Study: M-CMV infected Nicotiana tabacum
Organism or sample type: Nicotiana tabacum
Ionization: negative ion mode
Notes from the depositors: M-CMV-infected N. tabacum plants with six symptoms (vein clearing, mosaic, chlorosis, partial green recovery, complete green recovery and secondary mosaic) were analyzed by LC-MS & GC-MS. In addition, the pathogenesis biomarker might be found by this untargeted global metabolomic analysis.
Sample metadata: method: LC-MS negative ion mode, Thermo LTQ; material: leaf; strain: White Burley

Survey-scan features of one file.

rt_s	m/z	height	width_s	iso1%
103	314.0	9.0e2	3	-
103	328.1	3.2e3	2	30
103	201.1	1.9e3	3	-
103	311.2	1.1e3	3	-
104	351.1	2.3e3	3	-
104	666.4	1.8e3	2	27
104	464.2	8.0e2	2	-
104	230.9	3.4e3	2	-
104	301.1	3.1e3	2	16
104	206.4	2.0e3	4	-
104	358.2	1.8e3	2	-
104	217.1	1.1e3	5	-
104	400.9	6.4e2	4	-
105	657.1	8.4e2	4	46
105	435.2	7.8e2	3	-
105	429.2	7.7e2	3	-
105	372.1	4.6e3	3	23
105	515.3	9.6e2	4	-
106	447.2	2.2e3	3	29
106	403.2	8.2e2	3	-
106	278.4	6.4e2	15	-
106	379.1	1.0e3	2	-
106	406.1	9.1e2	2	-
107	222.1	9.9e2	4	-
107	263.1	4.1e3	3	23
107	86.3	1.2e3	16	-
107	335.0	1.1e3	3	-
107	817.3	8.1e2	3	-
107	369.2	8.0e2	3	-
107	247.0	7.4e2	3	-
108	258.3	1.6e3	3	-
108	361.2	1.6e3	3	18
108	262.2	1.5e3	2	-
108	824.2	1.2e3	2	-
108	370.3	1.1e3	2	-
108	346.1	1.0e3	3	-
108	280.1	6.4e2	3	-
108	326.1	6.1e2	5	-
108	385.2	3.9e3	2	-
108	317.2	2.2e3	3	-
108	314.1	1.5e3	3	-
108	160.3	1.3e3	15	-
108	351.1	1.1e3	2	-
108	297.2	9.0e2	7	-
108	313.4	7.9e2	4	-
109	504.3	2.0e3	2	29
109	291.1	1.0e3	3	-
109	282.6	6.9e2	4	-
109	287.1	1.1e3	3	-
109	812.4	6.9e2	3	-
110	429.4	1.5e3	4	-
110	451.9	1.1e3	3	31
110	296.3	8.2e2	4	-
111	243.1	1.2e3	5	-
111	421.1	1.1e3	3	-
111	340.7	1.1e3	4	-
111	381.2	2.4e3	2	24
111	319.5	6.4e2	9	-
112	132.2	2.4e3	21	-
112	118.1	1.8e3	11	-
112	377.2	9.3e2	3	-
112	387.2	9.0e2	3	-
112	393.0	7.4e2	3	-
112	408.1	7.1e2	6	-
112	445.2	6.3e2	6	-
112	504.2	1.3e3	3	-
112	361.1	7.7e2	3	-
112	371.3	6.5e2	4	-
113	509.1	3.2e3	2	22
113	433.2	2.9e3	4	24
113	329.1	1.1e3	2	-
113	405.2	6.7e2	2	-
113	337.1	2.5e3	2	-
114	373.2	4.0e3	3	24
114	279.0	3.9e3	2	17
114	315.1	3.5e3	2	-
114	409.1	9.7e2	2	-
114	365.3	8.2e2	3	-
115	452.3	2.8e3	2	-
115	218.1	2.1e3	2	-
115	230.1	1.6e3	3	-
115	240.1	1.5e3	2	-
115	244.1	1.3e3	2	-
115	451.3	1.2e3	2	-
115	229.1	1.2e3	5	-
115	289.1	1.2e3	2	-
115	383.2	1.0e3	2	-
115	359.2	1.0e3	4	-
115	384.2	1.0e3	2	-
115	385.2	1.0e3	2	-
115	450.3	9.2e2	2	-
115	290.0	8.4e2	2	-
115	347.2	8.2e2	3	-
115	372.5	7.5e2	4	-
115	333.8	7.2e2	3	-
115	555.4	7.0e2	3	-
115	556.4	6.8e2	2	-
115	304.1	6.2e2	5	-
115	301.1	6.1e2	4	-
115	307.2	3.6e3	2	-
115	358.2	1.8e3	3	-
115	217.1	1.4e3	3	-
115	242.1	1.1e3	5	-
115	215.1	1.1e3	3	-
115	380.1	6.2e2	4	-
116	233.1	1.7e3	2	-
116	176.1	1.1e3	2	-
116	228.0	9.1e2	2	-
116	323.2	7.7e2	2	-
116	356.2	6.6e2	3	-
116	270.1	2.5e3	2	24
116	235.1	2.0e3	2	-
116	333.0	1.8e3	2	-
116	449.2	1.1e3	3	-
116	224.0	1.0e3	3	-
116	260.1	7.9e2	3	-
116	420.4	6.7e2	3	-
116	406.2	6.3e2	3	-
117	343.1	2.1e3	2	-
117	222.1	2.0e3	3	-
117	387.3	1.9e3	2	-
117	208.0	1.9e3	2	-
117	403.2	1.7e3	2	-
117	96.2	1.5e3	3	-
117	248.0	1.3e3	4	-
117	210.0	1.2e3	2	-
117	551.2	1.2e3	2	-
117	326.1	1.1e3	2	-
117	247.1	2.5e3	2	-
117	295.3	1.2e3	2	-
117	236.1	1.2e3	3	-
117	369.2	7.5e2	5	-
118	317.2	1.7e3	6	-
118	257.1	1.1e3	4	-
118	837.0	1.1e3	3	57
118	386.3	6.5e2	10	-
118	419.2	6.4e2	4	-
119	327.2	3.0e3	2	24
119	265.1	2.2e3	3	-
119	331.2	1.5e3	3	-
119	266.1	1.4e3	3	-
119	329.2	1.2e3	2	-
120	515.2	2.6e3	3	29
120	504.2	1.8e3	3	-
120	399.2	7.6e2	4	-
120	374.2	7.1e2	2	-
120	154.0	2.4e3	3	-
120	431.2	7.9e2	3	-
120	377.1	6.6e2	5	-
120	375.2	6.3e2	4	-
121	309.1	4.2e3	2	21
121	401.2	2.9e3	2	26
121	481.2	2.0e3	2	50
121	739.1	1.5e3	3	-
121	499.3	1.1e3	3	-
121	352.3	1.0e3	4	-
121	398.1	6.9e2	2	-
121	500.4	6.5e2	3	-
121	275.1	1.6e3	2	18
121	592.2	9.7e2	2	28
121	282.5	7.4e2	2	-
121	427.1	6.8e2	6	-
121	295.9	6.5e2	2	-
122	345.1	3.9e3	2	20
122	387.3	1.7e3	3	-
122	403.2	1.5e3	2	-
122	433.2	1.3e3	2	-
122	436.3	9.9e2	3	-
122	551.0	9.7e2	4	-
122	358.2	7.1e2	4	-
122	445.1	6.0e2	4	47
123	372.1	1.3e3	2	-
123	504.2	2.4e3	3	33
123	489.0	2.4e3	3	28
124	407.2	1.7e3	2	-
124	382.2	1.3e3	2	-
124	453.6	1.2e3	3	-
124	319.3	1.0e3	5	28
124	216.1	8.7e2	4	-
124	224.1	2.0e3	3	-
124	403.1	1.8e3	2	33
124	353.2	1.6e3	3	27
124	86.4	1.3e3	6	-
124	156.1	8.6e2	6	-
125	236.2	1.0e3	7	-
125	499.2	1.0e3	2	-
125	624.2	8.2e2	3	-
125	367.2	3.4e3	2	23
125	338.9	9.2e2	4	-
125	526.3	6.5e2	2	-
126	339.3	8.6e2	4	-
126	447.3	6.1e2	4	-
126	543.9	3.9e3	2	26
126	182.0	3.3e3	3	-
126	387.1	1.4e3	2	-
126	94.1	1.2e3	50	-
126	359.2	7.1e2	3	-
126	316.6	6.3e2	4	-
127	592.3	2.9e3	2	22
127	337.1	2.9e3	2	-
